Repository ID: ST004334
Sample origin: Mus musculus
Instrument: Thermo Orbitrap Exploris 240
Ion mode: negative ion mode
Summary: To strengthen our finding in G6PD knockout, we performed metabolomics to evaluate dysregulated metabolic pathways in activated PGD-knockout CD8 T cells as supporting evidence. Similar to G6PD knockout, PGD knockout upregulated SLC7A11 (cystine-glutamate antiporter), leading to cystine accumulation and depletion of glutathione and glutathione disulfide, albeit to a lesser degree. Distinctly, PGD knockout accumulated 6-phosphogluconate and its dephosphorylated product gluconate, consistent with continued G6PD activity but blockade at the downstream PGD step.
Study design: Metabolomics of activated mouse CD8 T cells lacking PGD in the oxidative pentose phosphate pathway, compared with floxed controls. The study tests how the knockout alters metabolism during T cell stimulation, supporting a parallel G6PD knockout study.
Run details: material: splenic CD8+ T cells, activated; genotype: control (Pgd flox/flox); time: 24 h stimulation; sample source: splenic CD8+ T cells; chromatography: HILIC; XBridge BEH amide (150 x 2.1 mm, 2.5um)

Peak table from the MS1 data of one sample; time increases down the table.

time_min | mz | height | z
3.97 | 259.119 | 1.1e5 | -
3.97 | 432.311 | 1.1e5 | -
3.97 | 377.232 | 1.0e5 | -
3.97 | 315.254 | 9.9e4 | -
3.97 | 353.232 | 9.7e4 | -
3.97 | 255.631 | 9.6e4 | -
3.97 | 211.134 | 9.6e4 | -
3.97 | 287.086 | 9.5e4 | -
3.97 | 283.192 | 9.5e4 | -
3.97 | 337.238 | 9.4e4 | -
3.97 | 145.087 | 9.1e4 | -
3.97 | 243.124 | 9.0e4 | -
3.97 | 163.040 | 8.7e4 | -
3.97 | 141.092 | 8.6e4 | -
3.97 | 217.012 | 8.6e4 | -
3.97 | 667.191 | 8.4e4 | 1
3.97 | 127.076 | 8.2e4 | -
3.97 | 329.234 | 7.0e4 | -
3.97 | 151.076 | 6.9e4 | -
3.97 | 215.092 | 6.9e4 | -
3.97 | 155.071 | 6.8e4 | -
3.97 | 239.129 | 6.6e4 | -
3.97 | 189.113 | 6.4e4 | -
3.97 | 321.092 | 6.4e4 | -
3.97 | 190.051 | 6.3e4 | -
3.97 | 126.002 | 6.1e4 | -
3.97 | 169.087 | 6.1e4 | -
3.97 | 257.212 | 5.8e4 | -
3.97 | 321.243 | 5.8e4 | -
3.97 | 185.045 | 5.7e4 | -
3.97 | 211.098 | 5.6e4 | -
3.97 | 273.124 | 5.6e4 | -
3.97 | 171.066 | 5.6e4 | -
3.97 | 359.082 | 5.6e4 | -
3.97 | 699.217 | 5.5e4 | -
3.97 | 205.054 | 5.4e4 | -
3.97 | 173.082 | 5.4e4 | -
3.97 | 215.129 | 5.4e4 | -
3.97 | 159.066 | 5.3e4 | -
3.97 | 370.127 | 5.1e4 | -
